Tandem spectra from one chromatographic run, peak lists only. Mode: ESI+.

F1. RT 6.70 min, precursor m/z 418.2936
ms2 = [(171.141, 6), (189.013, 8), (251.037, 7), (252.119, 6), (283.052, 6), (289.971, 10), (306.158, 6), (331.219, 7), (338.800, 6), (342.283, 7), (363.225, 7), (378.133, 10), (416.282, 34), (418.289, 100)]

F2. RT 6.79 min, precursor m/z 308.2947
ms2 = [(100.079, 8), (140.855, 10), (156.137, 8), (170.140, 9), (196.181, 8), (198.184, 12), (204.898, 7), (251.045, 9), (261.934, 6), (266.256, 11), (270.920, 7), (291.266, 6), (291.911, 8), (308.292, 100)]

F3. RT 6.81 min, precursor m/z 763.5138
ms2 = [(155.090, 2), (166.086, 2), (173.122, 2), (177.110, 2), (184.071, 4), (265.261, 2), (283.268, 3), (353.130, 2), (522.292, 2), (722.027, 2), (759.559, 2), (760.549, 2), (760.641, 2), (763.519, 100)]

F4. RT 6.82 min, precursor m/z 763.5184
ms2 = [(86.057, 2), (89.060, 2), (102.068, 2), (117.090, 2), (184.074, 4), (199.112, 2), (243.945, 2), (283.260, 2), (284.271, 3), (285.274, 1), (565.021, 1), (760.491, 1), (761.519, 1), (763.520, 100)]

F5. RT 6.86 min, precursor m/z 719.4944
ms2 = [(163.018, 4), (185.066, 3), (216.265, 4), (238.258, 3), (284.265, 4), (299.266, 5), (308.292, 13), (314.286, 3), (367.209, 3), (434.223, 3), (607.995, 5), (675.386, 4), (717.572, 4), (719.493, 100)]

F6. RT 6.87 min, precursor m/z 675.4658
ms2 = [(175.139, 4), (281.179, 3), (284.272, 3), (313.286, 2), (343.240, 3), (378.231, 3), (421.249, 4), (633.510, 3), (656.017, 3), (657.559, 3), (672.214, 2), (672.432, 9), (672.494, 3), (675.467, 100)]

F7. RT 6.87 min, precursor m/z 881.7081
ms2 = [(135.128, 2), (285.006, 2), (308.948, 2), (311.296, 14), (312.302, 4), (313.276, 2), (313.309, 4), (314.306, 2), (323.227, 2), (377.778, 2), (843.981, 4), (877.749, 3), (878.762, 5), (881.709, 100)]

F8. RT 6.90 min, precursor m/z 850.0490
ms2 = [(234.961, 5), (241.951, 5), (243.943, 6), (245.939, 10), (246.921, 4), (247.934, 7), (331.215, 5), (543.958, 5), (655.975, 7), (675.979, 14), (808.002, 100), (809.001, 21), (810.007, 4), (850.046, 12)]

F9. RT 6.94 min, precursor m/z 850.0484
ms2 = [(245.937, 6), (246.926, 4), (299.265, 3), (299.931, 3), (563.969, 5), (655.976, 4), (675.982, 8), (808.000, 100), (809.003, 13), (809.996, 4), (850.048, 16)]

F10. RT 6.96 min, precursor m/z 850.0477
ms2 = [(227.926, 5), (245.938, 5), (299.262, 6), (451.962, 4), (655.975, 5), (675.981, 10), (808.000, 100), (809.000, 11), (810.016, 4), (850.047, 13)]

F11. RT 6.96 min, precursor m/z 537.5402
ms2 = [(215.132, 3), (281.258, 3), (281.297, 16), (282.281, 100), (283.280, 21), (299.307, 43), (300.306, 9), (310.313, 4), (327.251, 4), (355.074, 4), (416.824, 4), (483.736, 3), (537.538, 45)]

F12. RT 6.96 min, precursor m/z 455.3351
ms2 = [(132.966, 7), (199.942, 13), (240.042, 9), (251.947, 6), (253.063, 10), (293.881, 7), (332.970, 9), (343.239, 7), (356.999, 9), (409.105, 10), (419.942, 6), (442.721, 5), (453.323, 7), (455.329, 100)]

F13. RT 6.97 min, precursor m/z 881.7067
ms2 = [(121.104, 2), (131.089, 2), (311.296, 11), (312.277, 3), (312.300, 3), (313.275, 3), (313.301, 3), (643.079, 2), (843.973, 4), (877.757, 3), (878.749, 2), (879.545, 2), (879.772, 3), (881.708, 100)]

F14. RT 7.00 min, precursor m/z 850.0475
ms2 = [(244.925, 3), (245.936, 8), (246.921, 6), (299.259, 7), (319.938, 5), (523.959, 6), (563.967, 6), (675.980, 14), (693.991, 5), (695.980, 3), (808.004, 100), (808.998, 13), (810.028, 3), (850.046, 22)]

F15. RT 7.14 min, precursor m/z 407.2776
ms2 = [(85.103, 3), (174.982, 3), (179.111, 5), (189.160, 4), (203.061, 4), (221.170, 3), (221.907, 3), (295.155, 18), (296.160, 8), (310.168, 5), (326.810, 3), (341.247, 4), (395.768, 3), (407.277, 100)]

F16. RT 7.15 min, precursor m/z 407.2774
ms2 = [(107.961, 2), (123.082, 2), (165.128, 2), (183.026, 3), (250.173, 4), (295.153, 17), (296.156, 4), (323.156, 3), (341.309, 5), (360.327, 4), (387.339, 3), (405.170, 4), (405.334, 5), (407.276, 100)]

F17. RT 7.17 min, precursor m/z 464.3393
ms2 = [(148.084, 11), (162.000, 13), (190.120, 19), (191.111, 11), (192.096, 10), (208.095, 12), (250.144, 59), (251.149, 24), (275.909, 13), (278.131, 10), (306.208, 13), (409.384, 13), (461.374, 15), (464.336, 100)]

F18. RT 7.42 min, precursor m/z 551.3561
ms2 = [(139.077, 6), (167.070, 5), (183.066, 2), (185.082, 7), (225.126, 2), (245.935, 2), (308.151, 2), (362.905, 2), (439.256, 2), (452.985, 2), (492.341, 2), (523.802, 2), (549.339, 17), (551.356, 100)]

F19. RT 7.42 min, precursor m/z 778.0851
ms2 = [(115.079, 9), (134.105, 8), (136.067, 10), (184.074, 19), (205.035, 9), (327.122, 9), (429.951, 15), (561.965, 25), (603.539, 11), (604.552, 9), (693.997, 100), (694.995, 36), (736.022, 16), (739.391, 9)]

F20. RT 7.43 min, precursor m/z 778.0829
ms2 = [(83.084, 8), (184.074, 11), (185.075, 7), (243.940, 6), (245.942, 7), (246.920, 7), (315.939, 6), (537.532, 9), (541.965, 6), (579.983, 5), (603.532, 10), (693.992, 100), (736.032, 17), (778.081, 8)]

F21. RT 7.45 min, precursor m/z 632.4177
ms2 = [(147.102, 6), (205.079, 7), (211.095, 8), (224.133, 6), (240.960, 9), (271.111, 12), (324.208, 6), (372.092, 7), (502.235, 7), (569.429, 7), (572.394, 14), (629.449, 9), (630.405, 17), (632.414, 100)]

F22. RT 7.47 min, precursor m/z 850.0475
ms2 = [(228.913, 3), (243.941, 3), (245.938, 8), (246.922, 6), (299.930, 4), (563.972, 4), (675.982, 9), (693.992, 3), (808.001, 100), (809.005, 16), (810.013, 4), (850.042, 16)]

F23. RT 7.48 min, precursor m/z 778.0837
ms2 = [(142.005, 9), (177.111, 9), (184.077, 13), (244.927, 10), (317.939, 11), (357.917, 9), (521.961, 13), (566.959, 9), (603.538, 9), (604.539, 9), (693.993, 100), (736.038, 28), (737.029, 11), (776.563, 11)]

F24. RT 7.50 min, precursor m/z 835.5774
ms2 = [(168.067, 4), (175.136, 4), (177.141, 3), (184.077, 5), (184.888, 4), (311.283, 5), (312.300, 4), (465.310, 4), (471.281, 4), (507.406, 4), (530.419, 4), (808.006, 7), (809.003, 5), (835.575, 100)]

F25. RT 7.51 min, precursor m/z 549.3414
ms2 = [(123.107, 14), (165.056, 17), (210.940, 16), (247.931, 25), (333.172, 16), (379.194, 15), (489.319, 23), (537.994, 20), (543.014, 14), (546.377, 88), (547.379, 38), (547.411, 18), (547.495, 14), (549.339, 100)]

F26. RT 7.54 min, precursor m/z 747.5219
ms2 = [(184.072, 2), (186.128, 3), (305.278, 1), (306.279, 5), (310.314, 3), (311.302, 5), (312.291, 1), (577.525, 3), (595.396, 1), (702.558, 2), (744.544, 1), (745.509, 5), (745.653, 1), (747.525, 100)]

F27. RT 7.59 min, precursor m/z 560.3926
ms2 = [(150.127, 2), (151.076, 3), (179.071, 2), (181.123, 2), (197.081, 3), (208.132, 2), (236.131, 2), (257.105, 2), (336.145, 3), (388.240, 2), (403.207, 2), (495.159, 2), (500.365, 2), (560.392, 100)]

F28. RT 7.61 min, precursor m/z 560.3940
ms2 = [(153.093, 1), (179.070, 1), (181.121, 2), (197.076, 1), (199.096, 1), (208.136, 1), (276.117, 1), (280.156, 1), (336.143, 1), (388.249, 1), (448.269, 3), (495.167, 1), (558.378, 11), (560.392, 100)]

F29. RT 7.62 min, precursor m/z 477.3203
ms2 = [(98.985, 4), (121.094, 5), (138.058, 5), (150.936, 4), (163.115, 4), (165.162, 4), (199.170, 4), (208.131, 4), (244.195, 4), (312.304, 5), (319.822, 5), (365.198, 7), (371.769, 4), (477.321, 100)]

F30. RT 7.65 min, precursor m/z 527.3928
ms2 = [(85.100, 12), (97.100, 14), (162.998, 10), (164.893, 10), (215.887, 12), (279.832, 10), (287.851, 11), (296.176, 12), (443.991, 10), (516.404, 10), (525.287, 16), (525.329, 10), (525.368, 22), (527.394, 100)]

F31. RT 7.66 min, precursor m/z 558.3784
ms2 = [(122.093, 5), (130.073, 4), (197.078, 5), (198.096, 4), (205.122, 4), (234.114, 5), (237.112, 4), (254.140, 6), (257.098, 6), (276.127, 4), (446.253, 7), (500.372, 5), (529.626, 4), (558.375, 100)]

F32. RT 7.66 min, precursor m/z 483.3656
ms2 = [(107.087, 10), (109.093, 11), (125.131, 9), (149.133, 8), (169.085, 11), (179.068, 8), (181.194, 10), (214.979, 9), (391.330, 11), (404.087, 8), (416.980, 8), (440.323, 8), (441.312, 10), (483.362, 100)]

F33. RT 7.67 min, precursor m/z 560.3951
ms2 = [(190.125, 2), (197.081, 9), (234.111, 3), (254.133, 2), (274.106, 2), (280.153, 2), (309.207, 2), (346.248, 2), (388.241, 2), (500.365, 3), (557.434, 2), (558.378, 48), (558.491, 2), (560.395, 100)]

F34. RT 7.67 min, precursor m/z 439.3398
ms2 = [(95.089, 7), (145.079, 7), (199.003, 7), (209.035, 6), (239.146, 10), (353.305, 8), (369.871, 9), (413.846, 8), (436.311, 6), (437.196, 14), (437.246, 18), (437.284, 7), (437.331, 17), (439.338, 100)]

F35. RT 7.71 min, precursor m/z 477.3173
ms2 = [(98.984, 2), (107.050, 1), (116.974, 1), (153.055, 4), (171.065, 9), (215.067, 1), (234.112, 2), (252.125, 3), (254.139, 4), (365.198, 2), (415.244, 2), (417.290, 2), (475.341, 2), (477.319, 100)]

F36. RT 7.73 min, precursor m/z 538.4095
ms2 = [(89.060, 5), (190.122, 5), (208.133, 5), (218.112, 5), (236.128, 51), (237.133, 7), (252.124, 11), (254.140, 100), (255.142, 13), (281.294, 16), (282.280, 75), (283.281, 26), (299.305, 47), (300.309, 13)]

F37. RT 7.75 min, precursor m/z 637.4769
ms2 = [(223.146, 57), (251.139, 37), (269.147, 68), (311.161, 85), (329.171, 38), (363.262, 39), (381.272, 39), (423.284, 79), (465.329, 41), (477.317, 31), (525.353, 29), (577.463, 45), (578.452, 45), (637.475, 100)]

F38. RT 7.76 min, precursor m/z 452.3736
ms2 = [(134.098, 7), (136.119, 7), (153.109, 4), (155.040, 4), (164.105, 8), (182.117, 9), (200.126, 9), (210.113, 18), (211.113, 9), (222.992, 4), (228.125, 39), (301.152, 6), (413.268, 100), (431.280, 5)]

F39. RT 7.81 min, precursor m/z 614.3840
ms2 = [(105.033, 67), (113.131, 37), (149.024, 46), (196.975, 55), (214.984, 31), (235.026, 21), (263.058, 19), (337.022, 22), (344.990, 34), (346.989, 20), (457.122, 34), (569.241, 100), (570.240, 31), (571.238, 65)]

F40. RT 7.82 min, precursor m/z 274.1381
ms2 = [(106.087, 100), (141.987, 30), (145.014, 52), (147.067, 41), (152.985, 29), (154.000, 79), (162.010, 40), (185.817, 41), (228.935, 43), (245.226, 49)]

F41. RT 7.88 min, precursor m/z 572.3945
ms2 = [(174.126, 4), (175.109, 4), (188.018, 4), (248.086, 5), (248.125, 7), (267.157, 4), (288.117, 4), (350.171, 4), (360.330, 5), (400.252, 7), (460.271, 6), (461.302, 4), (569.428, 6), (572.392, 100)]

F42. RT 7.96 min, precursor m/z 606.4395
ms2 = [(99.081, 6), (235.133, 8), (259.161, 6), (276.159, 21), (294.173, 6), (323.169, 6), (336.182, 23), (337.184, 7), (364.170, 10), (434.293, 18), (435.294, 7), (603.411, 18), (604.421, 7), (606.439, 100)]

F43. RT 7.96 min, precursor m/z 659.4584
ms2 = [(87.040, 7), (124.103, 5), (135.048, 5), (177.141, 9), (269.148, 13), (333.135, 11), (334.145, 5), (354.213, 6), (418.248, 5), (465.329, 6), (487.318, 8), (491.333, 6), (547.347, 8), (659.462, 100)]

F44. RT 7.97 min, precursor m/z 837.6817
ms2 = [(133.081, 1), (293.210, 1), (311.297, 3), (312.301, 3), (355.085, 1), (360.950, 1), (362.925, 1), (621.411, 1), (675.982, 1), (808.006, 2), (833.723, 1), (835.727, 2), (836.027, 6), (837.682, 100)]

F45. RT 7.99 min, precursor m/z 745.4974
ms2 = [(81.030, 9), (117.088, 8), (277.154, 19), (293.164, 6), (295.169, 11), (306.278, 28), (313.270, 8), (379.224, 7), (513.333, 7), (664.503, 7), (685.502, 11), (686.469, 8), (741.992, 7), (745.500, 100)]

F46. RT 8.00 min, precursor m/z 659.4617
ms2 = [(87.042, 3), (223.146, 6), (224.140, 3), (239.093, 6), (242.285, 4), (269.150, 4), (306.208, 4), (334.125, 3), (357.270, 4), (465.334, 5), (487.319, 4), (599.439, 3), (657.440, 4), (659.463, 100)]

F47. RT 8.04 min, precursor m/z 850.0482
ms2 = [(243.941, 7), (245.939, 9), (246.926, 3), (247.931, 5), (248.916, 4), (543.969, 6), (563.966, 5), (675.977, 13), (693.985, 5), (807.999, 100), (809.009, 12), (810.003, 4), (846.553, 3), (850.056, 9)]

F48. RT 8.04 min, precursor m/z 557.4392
ms2 = [(91.056, 2), (95.084, 2), (117.991, 2), (145.013, 2), (206.142, 2), (217.069, 2), (246.852, 2), (282.148, 2), (302.827, 2), (307.827, 2), (353.179, 2), (515.311, 3), (555.375, 2), (557.441, 100)]

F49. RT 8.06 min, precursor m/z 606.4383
ms2 = [(133.071, 7), (135.080, 7), (161.087, 5), (189.126, 5), (217.123, 9), (258.154, 5), (276.161, 18), (304.156, 13), (322.166, 100), (323.166, 9), (434.294, 29), (435.292, 7), (546.416, 11), (606.437, 68)]

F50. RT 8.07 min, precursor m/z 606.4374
ms2 = [(189.129, 6), (192.064, 9), (216.136, 7), (234.149, 10), (258.149, 5), (262.146, 5), (276.161, 27), (304.154, 14), (322.166, 96), (323.169, 12), (434.291, 37), (435.291, 6), (546.413, 14), (606.438, 100)]

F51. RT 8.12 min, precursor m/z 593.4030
ms2 = [(97.096, 3), (167.067, 3), (185.239, 3), (195.065, 4), (213.074, 4), (310.311, 3), (369.150, 3), (372.207, 3), (419.247, 3), (480.291, 3), (481.276, 8), (574.566, 3), (591.388, 44), (593.402, 100)]

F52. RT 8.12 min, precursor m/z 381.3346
ms2 = [(116.070, 3), (142.955, 4), (145.013, 3), (149.130, 2), (153.123, 3), (182.083, 3), (186.179, 4), (210.198, 4), (230.119, 3), (310.866, 4), (340.362, 4), (375.925, 3), (379.094, 3), (381.332, 100)]

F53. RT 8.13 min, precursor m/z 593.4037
ms2 = [(83.083, 1), (147.043, 2), (153.055, 2), (167.071, 2), (177.056, 2), (195.063, 1), (211.063, 2), (213.073, 3), (250.121, 1), (310.316, 2), (479.259, 2), (533.382, 1), (591.387, 27), (593.402, 100)]

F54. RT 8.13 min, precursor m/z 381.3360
ms2 = [(139.115, 7), (143.084, 4), (161.131, 5), (162.984, 5), (174.002, 4), (196.991, 5), (202.044, 6), (247.240, 5), (249.970, 6), (354.817, 4), (361.093, 6), (363.333, 4), (379.188, 5), (381.335, 100)]

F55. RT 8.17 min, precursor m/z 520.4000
ms2 = [(121.103, 2), (149.098, 7), (190.127, 3), (191.109, 4), (209.118, 4), (232.132, 3), (250.144, 27), (251.148, 5), (278.139, 10), (408.277, 8), (517.362, 2), (517.426, 2), (518.440, 3), (520.400, 100)]

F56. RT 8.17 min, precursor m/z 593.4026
ms2 = [(121.065, 7), (149.059, 12), (167.068, 5), (177.055, 5), (195.066, 7), (211.064, 8), (213.076, 8), (305.169, 4), (312.337, 5), (532.366, 5), (533.383, 9), (591.384, 92), (591.529, 4), (593.402, 100)]

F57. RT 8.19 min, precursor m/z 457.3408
ms2 = [(111.123, 11), (123.005, 9), (128.118, 10), (142.119, 10), (149.132, 10), (184.029, 8), (191.154, 9), (193.023, 8), (228.896, 8), (384.711, 10), (403.248, 11), (413.218, 10), (455.323, 13), (457.340, 100)]

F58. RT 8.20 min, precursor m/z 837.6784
ms2 = [(311.294, 4), (312.299, 2), (553.411, 1), (756.997, 1), (807.994, 1), (833.736, 1), (834.620, 1), (834.721, 1), (836.030, 2), (837.678, 100)]

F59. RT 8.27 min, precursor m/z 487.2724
ms2 = [(163.113, 27), (187.059, 16), (203.145, 68), (204.143, 14), (219.175, 100), (259.169, 19), (304.058, 23), (332.092, 20), (351.128, 21), (479.762, 75), (480.266, 50), (480.759, 26), (481.259, 19), (487.276, 67)]

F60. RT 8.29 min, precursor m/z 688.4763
ms2 = [(174.129, 3), (216.139, 7), (244.133, 7), (260.132, 3), (308.150, 7), (404.206, 3), (433.253, 3), (516.326, 11), (517.338, 3), (576.342, 4), (628.452, 12), (630.459, 3), (686.461, 12), (688.476, 100)]

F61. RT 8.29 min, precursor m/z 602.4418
ms2 = [(81.029, 3), (109.069, 2), (117.090, 2), (213.007, 4), (214.981, 2), (225.077, 3), (299.146, 2), (314.187, 2), (378.190, 6), (488.306, 4), (490.305, 3), (490.333, 2), (600.424, 21), (602.440, 100)]

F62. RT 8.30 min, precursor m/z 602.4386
ms2 = [(115.073, 2), (189.057, 2), (197.012, 4), (198.990, 3), (225.075, 2), (231.014, 2), (232.002, 2), (314.179, 2), (378.186, 4), (488.298, 2), (490.315, 10), (491.325, 3), (600.427, 16), (602.440, 100)]

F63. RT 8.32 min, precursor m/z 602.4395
ms2 = [(87.042, 2), (109.101, 2), (197.010, 2), (213.009, 3), (214.985, 2), (225.079, 2), (229.002, 3), (376.174, 3), (378.191, 4), (488.298, 4), (490.314, 10), (491.326, 4), (600.423, 24), (602.442, 100)]

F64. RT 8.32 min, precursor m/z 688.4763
ms2 = [(174.131, 3), (216.099, 3), (234.153, 5), (244.128, 4), (262.148, 3), (308.147, 6), (516.332, 13), (576.358, 5), (577.356, 5), (628.452, 5), (629.471, 5), (685.500, 3), (686.456, 16), (688.475, 100)]

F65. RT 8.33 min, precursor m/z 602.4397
ms2 = [(197.013, 2), (213.006, 1), (378.197, 3), (490.312, 2), (491.321, 2), (599.452, 1), (600.424, 32), (602.437, 100)]

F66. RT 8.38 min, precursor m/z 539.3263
ms2 = [(117.071, 5), (177.014, 5), (281.298, 34), (282.281, 100), (283.284, 12), (284.287, 10), (299.308, 28), (300.311, 15), (311.295, 7), (311.318, 7), (497.281, 16), (498.291, 5), (537.535, 39), (539.325, 43)]

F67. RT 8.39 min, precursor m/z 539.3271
ms2 = [(87.043, 6), (128.998, 4), (240.201, 4), (253.043, 8), (256.270, 4), (281.295, 41), (282.279, 100), (283.278, 18), (299.307, 22), (300.309, 6), (497.273, 20), (537.264, 7), (537.537, 32), (539.330, 38)]

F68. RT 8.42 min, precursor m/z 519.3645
ms2 = [(98.983, 6), (112.085, 5), (115.080, 6), (167.001, 7), (171.047, 5), (279.286, 8), (341.210, 6), (363.170, 9), (405.219, 5), (419.234, 8), (473.281, 6), (516.363, 13), (517.329, 8), (519.363, 100)]

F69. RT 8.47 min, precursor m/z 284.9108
ms2 = [(209.191, 18), (210.880, 34), (211.890, 23), (230.896, 31), (233.905, 26), (235.913, 24), (238.878, 27), (245.881, 25), (251.909, 35), (253.910, 23), (256.889, 45), (261.895, 100), (279.903, 67), (283.148, 31)]

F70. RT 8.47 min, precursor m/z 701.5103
ms2 = [(149.060, 8), (206.141, 8), (375.194, 10), (459.315, 15), (460.324, 9), (477.259, 6), (589.390, 9), (675.954, 7), (698.462, 7), (698.548, 6), (698.955, 20), (699.467, 10), (699.601, 11), (701.511, 100)]

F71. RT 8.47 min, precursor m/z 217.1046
ms2 = [(83.087, 12), (111.045, 11), (157.124, 13), (163.146, 12), (176.109, 9), (189.139, 10), (217.105, 100)]

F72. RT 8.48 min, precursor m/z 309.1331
ms2 = [(82.943, 10), (99.111, 15), (153.053, 13), (171.180, 11), (172.916, 13), (199.148, 12), (210.933, 10), (210.964, 10), (215.955, 11), (222.969, 12), (235.035, 11), (271.883, 15), (291.170, 15), (309.135, 100)]

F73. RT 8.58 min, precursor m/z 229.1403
ms2 = [(95.084, 21), (97.063, 7), (101.073, 8), (119.975, 16), (133.977, 4), (148.089, 17), (151.149, 5), (175.148, 12), (176.159, 7), (181.974, 6), (193.159, 7), (206.967, 8), (211.176, 10), (229.142, 100)]

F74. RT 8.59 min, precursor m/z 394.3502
ms2 = [(118.064, 4), (118.078, 3), (123.120, 5), (134.097, 29), (153.004, 3), (169.198, 2), (184.068, 2), (289.281, 2), (290.121, 3), (322.264, 5), (323.262, 6), (328.987, 2), (367.145, 3), (394.347, 100)]

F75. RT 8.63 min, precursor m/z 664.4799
ms2 = [(87.046, 11), (187.099, 6), (188.139, 6), (260.123, 7), (278.140, 11), (336.179, 8), (438.246, 7), (495.269, 7), (550.371, 9), (552.358, 12), (661.464, 11), (661.724, 6), (662.496, 48), (664.477, 100)]

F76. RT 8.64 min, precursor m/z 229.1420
ms2 = [(83.086, 34), (94.076, 15), (97.100, 31), (99.080, 10), (133.976, 9), (157.083, 16), (163.969, 31), (173.121, 10), (175.138, 12), (186.106, 16), (200.968, 19), (211.170, 11), (214.099, 10), (229.140, 100)]

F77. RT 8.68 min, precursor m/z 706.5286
ms2 = [(128.034, 8), (201.088, 10), (215.141, 9), (280.155, 10), (306.136, 17), (324.151, 14), (370.154, 10), (436.265, 17), (438.283, 20), (482.273, 13), (579.975, 12), (594.398, 10), (622.029, 10), (706.526, 100)]

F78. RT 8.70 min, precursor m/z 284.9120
ms2 = [(97.067, 17), (116.966, 19), (192.873, 51), (217.980, 15), (230.861, 16), (233.903, 45), (234.894, 20), (242.040, 15), (243.885, 21), (246.901, 16), (251.114, 27), (261.894, 77), (279.901, 100), (280.908, 15)]

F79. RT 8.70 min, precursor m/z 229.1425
ms2 = [(83.087, 10), (95.083, 17), (119.976, 23), (130.966, 11), (151.124, 13), (163.966, 6), (175.147, 7), (181.149, 12), (184.882, 8), (187.123, 12), (193.162, 13), (229.142, 100)]

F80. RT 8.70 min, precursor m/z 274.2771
ms2 = [(88.074, 13), (107.967, 12), (135.080, 11), (173.119, 10), (188.091, 6), (203.156, 7), (217.040, 8), (231.162, 6), (231.805, 6), (269.874, 4), (274.276, 100)]

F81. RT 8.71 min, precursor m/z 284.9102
ms2 = [(115.963, 19), (116.971, 19), (228.894, 12), (233.895, 24), (243.882, 15), (246.900, 11), (249.921, 19), (256.886, 29), (261.894, 100), (262.896, 23), (263.901, 15), (279.905, 67), (281.903, 13), (283.146, 14)]

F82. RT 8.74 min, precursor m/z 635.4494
ms2 = [(87.045, 2), (115.120, 1), (210.190, 1), (226.091, 1), (297.131, 1), (409.190, 2), (411.193, 2), (521.306, 1), (523.320, 2), (524.351, 1), (632.345, 1), (632.416, 2), (633.433, 38), (635.451, 100)]

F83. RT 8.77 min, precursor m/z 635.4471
ms2 = [(102.127, 11), (147.105, 5), (148.976, 4), (154.177, 6), (214.157, 5), (218.117, 4), (306.792, 4), (521.310, 6), (523.330, 11), (524.328, 8), (612.333, 4), (633.336, 5), (633.433, 72), (635.453, 100)]

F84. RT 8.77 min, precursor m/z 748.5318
ms2 = [(165.088, 4), (182.081, 6), (200.096, 9), (210.077, 6), (211.054, 5), (217.101, 4), (228.083, 4), (229.070, 5), (464.267, 4), (576.395, 5), (688.503, 7), (689.519, 7), (745.560, 11), (748.532, 100)]

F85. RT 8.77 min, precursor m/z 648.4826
ms2 = [(190.122, 15), (194.088, 7), (217.117, 7), (245.119, 7), (257.066, 7), (258.161, 7), (286.148, 10), (304.162, 12), (322.186, 7), (351.163, 9), (490.352, 12), (518.370, 9), (646.431, 10), (648.482, 100)]

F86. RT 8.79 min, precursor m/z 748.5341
ms2 = [(87.042, 6), (165.093, 7), (177.115, 5), (211.060, 10), (228.084, 8), (422.209, 7), (424.355, 5), (446.320, 6), (576.382, 12), (688.513, 13), (708.016, 5), (709.387, 6), (745.543, 9), (748.533, 100)]

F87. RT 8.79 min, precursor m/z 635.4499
ms2 = [(102.130, 6), (157.124, 4), (158.030, 4), (203.126, 5), (297.130, 5), (353.275, 4), (409.187, 7), (521.313, 9), (522.318, 8), (615.887, 5), (633.355, 6), (633.430, 100), (633.542, 7), (635.448, 79)]

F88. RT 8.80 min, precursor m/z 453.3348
ms2 = [(95.083, 11), (98.984, 12), (148.090, 12), (187.037, 100), (188.045, 15), (282.819, 11), (284.812, 12), (296.246, 15), (349.237, 12), (357.080, 11), (405.195, 11), (436.380, 13), (451.225, 22), (453.335, 92)]

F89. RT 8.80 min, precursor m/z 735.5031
ms2 = [(193.089, 13), (221.080, 25), (234.081, 8), (239.089, 18), (251.092, 8), (451.232, 9), (621.362, 10), (623.377, 10), (676.491, 8), (689.440, 7), (731.535, 23), (732.533, 12), (733.484, 52), (735.505, 100)]

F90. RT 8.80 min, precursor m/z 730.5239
ms2 = [(164.066, 5), (193.085, 6), (221.079, 5), (239.087, 7), (293.174, 5), (452.340, 6), (506.265, 9), (507.270, 5), (513.356, 5), (618.397, 16), (727.482, 9), (728.004, 6), (728.508, 37), (730.522, 100)]

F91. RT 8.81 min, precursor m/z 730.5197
ms2 = [(133.085, 7), (237.079, 9), (255.091, 6), (389.258, 5), (467.283, 5), (506.275, 11), (618.390, 20), (619.417, 11), (727.466, 6), (727.499, 11), (728.003, 11), (728.513, 20), (729.006, 6), (730.523, 100)]

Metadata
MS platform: maXis
Run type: blank
Dataset: AMG 500 09202016
Keywords: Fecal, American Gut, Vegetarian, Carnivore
